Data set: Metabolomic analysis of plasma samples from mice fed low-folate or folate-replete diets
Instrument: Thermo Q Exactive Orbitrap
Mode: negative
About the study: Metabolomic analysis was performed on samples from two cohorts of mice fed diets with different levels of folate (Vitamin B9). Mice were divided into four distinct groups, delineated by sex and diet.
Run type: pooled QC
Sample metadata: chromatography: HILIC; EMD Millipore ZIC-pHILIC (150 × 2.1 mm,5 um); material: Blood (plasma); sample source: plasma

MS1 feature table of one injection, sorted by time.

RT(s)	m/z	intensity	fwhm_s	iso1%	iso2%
653	390.901	5.0e4	9	-	-
653	632.784	4.3e4	11	-	-
653	428.858	4.3e4	12	-	-
653	540.802	4.2e4	18	-	-
653	352.891	3.9e4	18	-	-
653	190.036	3.6e4	24	-	-
654	158.926	4.1e5	12	-	-
654	135.030	4.0e5	21	-	-
654	512.824	3.8e5	9	7	-
654	412.870	2.8e5	19	14	13
654	135.945	1.6e5	13	-	-
654	196.951	8.8e4	14	-	-
654	330.880	7.9e4	15	-	-
654	552.804	7.8e4	18	-	-
654	458.854	7.2e4	14	-	-
654	289.039	6.7e4	11	-	-
654	137.941	6.3e4	15	-	-
654	296.895	4.9e4	18	-	-
654	406.035	4.6e4	26	-	-
654	504.012	4.3e4	13	-	-
654	398.887	4.2e4	11	-	-
654	432.857	3.8e4	11	-	-
655	115.004	4.5e5	4	-	-
655	139.007	3.6e5	39	-	-
655	412.883	3.5e5	14	-	-
655	259.023	2.9e5	19	6	-
655	474.813	2.1e5	9	10	-
655	534.805	1.6e5	12	-	-
655	221.061	1.2e5	12	-	-
655	336.876	8.0e4	25	-	-
655	532.842	7.3e4	18	-	-
655	454.814	6.1e4	12	-	-
655	534.781	4.3e4	8	-	-
655	316.869	4.0e4	7	-	-
655	291.013	3.8e4	15	-	-
656	308.058	2.7e5	50	-	-
656	436.829	1.8e5	15	-	-
656	98.974	8.7e4	13	-	-
656	378.888	7.9e4	21	-	-
656	476.822	7.8e4	26	-	-
656	232.903	7.3e4	25	-	-
656	518.820	6.0e4	13	-	-
656	438.854	4.9e4	26	-	-
656	496.795	4.6e4	21	-	-
656	167.002	4.6e4	15	-	-
656	610.803	4.4e4	6	-	-
656	299.016	4.0e4	12	-	-
656	176.944	3.9e4	13	-	-
657	198.918	3.4e5	33	-	-
657	163.025	1.9e5	19	-	-
657	454.839	1.8e5	19	-	-
657	168.991	1.4e5	11	-	-
657	314.894	9.1e4	21	23	-
657	96.973	6.7e4	17	-	-
657	360.877	6.6e4	15	-	-
657	532.827	6.5e4	19	-	-
657	321.064	4.4e4	8	-	-
657	318.877	4.3e4	30	-	-
657	285.019	4.2e4	12	-	-
657	416.829	3.9e4	33	-	-
657	554.781	3.6e4	9	-	-
659	336.888	2.2e5	36	-	-
659	356.862	2.1e5	30	-	-
659	254.937	1.8e5	14	-	-
659	133.009	1.0e5	5	-	-
659	467.092	5.7e4	11	-	-
659	277.033	5.2e4	20	-	-
659	133.007	3.9e4	7	-	-
659	372.836	3.9e4	25	-	-
660	178.885	3.4e5	5	-	-
660	197.895	5.4e4	11	-	-
661	114.936	1.7e5	59	-	-
661	133.021	6.1e4	13	-	-
661	177.004	3.9e4	21	-	-
661	308.969	3.8e4	11	-	-
662	275.022	3.0e5	8	-	-
662	316.955	3.0e5	14	-	-
662	238.977	1.9e5	11	-	-
662	272.948	1.4e5	14	-	-
662	274.026	8.1e4	7	-	-
662	315.958	7.9e4	12	-	-
662	252.974	7.3e4	11	-	-
662	308.993	6.7e4	9	-	-
662	456.847	6.0e4	25	-	-
662	230.992	5.8e4	13	-	-
662	237.981	5.7e4	8	-	-
662	72.993	4.3e4	13	-	-
662	351.038	4.2e4	12	-	-
662	221.947	4.0e4	14	-	-
663	105.019	2.4e5	44	-	-
663	71.014	1.7e5	12	-	-
663	434.852	9.9e4	28	-	-
663	386.970	9.0e4	7	-	-
663	401.070	3.8e4	11	-	-
665	178.885	2.4e5	5	-	-
665	272.884	2.2e5	5	-	-
665	274.873	1.2e5	14	-	-
665	394.932	7.8e4	14	-	-
665	189.004	7.4e4	11	-	-
665	340.877	4.9e4	32	-	-
665	428.017	4.5e4	43	-	-
665	152.928	3.9e4	74	-	-
666	118.952	1.2e5	74	-	-
666	216.917	1.1e5	41	-	-
666	280.910	7.6e4	31	-	-
666	133.056	6.0e4	12	-	-
666	289.033	5.8e4	9	-	-
667	235.992	1.2e5	37	-	-
667	197.013	8.4e4	20	-	-
667	308.099	6.1e4	9	-	-
667	352.862	4.4e4	27	-	-
668	236.988	4.5e5	21	-	-
668	220.900	7.6e4	31	-	-
668	314.113	4.5e4	13	-	-
668	299.094	4.2e4	11	-	-
668	470.921	3.8e4	13	-	-
669	392.944	1.5e5	17	20	-
669	424.050	1.2e5	17	18	-
669	335.158	1.0e5	11	-	-
669	358.888	9.4e4	37	-	-
669	200.944	6.5e4	53	-	-
669	136.962	6.5e4	49	-	-
669	238.911	6.2e4	23	-	-
669	434.814	5.2e4	14	-	-
669	416.866	5.1e4	15	-	-
670	313.970	1.2e5	18	-	-
670	419.012	4.6e4	59	-	-
670	391.947	4.0e4	17	-	-
670	494.819	3.9e4	33	-	-
673	258.992	2.8e5	14	9	-
673	136.950	1.5e5	80	-	-
673	276.896	1.3e5	44	-	-
673	175.947	1.0e5	30	-	-
673	230.997	7.5e4	13	-	-
673	356.899	6.4e4	31	-	-
673	187.109	6.4e4	12	-	-
673	156.937	6.2e4	36	-	-
673	405.129	6.0e4	12	-	-
673	286.014	5.8e4	70	-	-
673	380.870	5.5e4	26	-	-
673	293.136	4.3e4	14	-	-
674	330.902	4.2e5	30	17	-
674	294.881	2.8e5	29	-	-
674	390.869	2.6e5	29	23	-
674	307.152	2.5e5	11	14	-
674	421.067	2.2e5	19	15	-
674	372.859	1.9e5	14	23	-
674	313.891	1.6e5	30	33	-
674	235.914	1.6e5	33	-	-
674	253.924	1.1e5	31	24	-
674	254.921	8.6e4	33	-	-
674	396.855	8.2e4	31	-	-
674	426.891	6.7e4	20	-	-
674	486.857	5.9e4	14	-	-
674	372.972	5.7e4	34	-	-
674	295.881	4.7e4	17	-	-
675	272.884	3.2e5	7	-	-
675	195.906	1.6e5	6	-	-
675	116.929	1.4e5	12	-	-
675	408.880	1.4e5	30	24	14
675	236.911	1.2e5	29	-	-
675	348.913	8.4e4	29	-	-
675	350.862	8.1e4	15	-	-
675	439.098	7.5e4	10	-	-
675	273.884	7.4e4	14	-	-
675	468.847	5.4e4	15	-	-
675	260.893	5.1e4	50	-	-
675	192.912	5.1e4	10	-	-
675	450.838	4.8e4	33	-	-
675	294.906	4.8e4	34	-	-
675	196.904	4.0e4	17	-	-
676	261.008	2.4e5	21	12	-
676	338.888	1.3e5	38	16	-
676	260.911	9.2e4	56	-	-
676	278.921	3.9e4	49	-	-
678	75.009	1.3e5	27	-	-
678	390.954	5.8e4	12	-	-
678	217.036	5.0e4	13	-	-
678	232.131	4.2e4	20	-	-
678	161.010	3.6e4	18	-	-
679	203.104	1.1e5	11	-	-
679	261.026	4.0e4	17	-	-
679	332.899	3.8e4	31	-	-
679	278.891	3.7e4	31	-	-
680	387.970	1.4e5	14	-	-
680	229.047	6.2e4	23	-	-
680	467.945	4.5e4	17	-	-
680	348.956	3.9e4	8	-	-
681	239.004	1.3e5	18	-	-
681	328.938	1.0e5	13	-	-
681	289.116	6.5e4	11	-	-
681	544.921	5.8e4	14	-	-
681	157.012	5.1e4	12	-	-
681	346.949	4.7e4	10	-	-
681	238.008	3.6e4	15	-	-
682	152.987	3.3e5	12	-	-
682	310.989	2.4e5	15	-	-
682	423.023	7.9e4	10	-	-
682	298.878	5.9e4	30	-	-
684	91.022	4.4e5	13	-	-
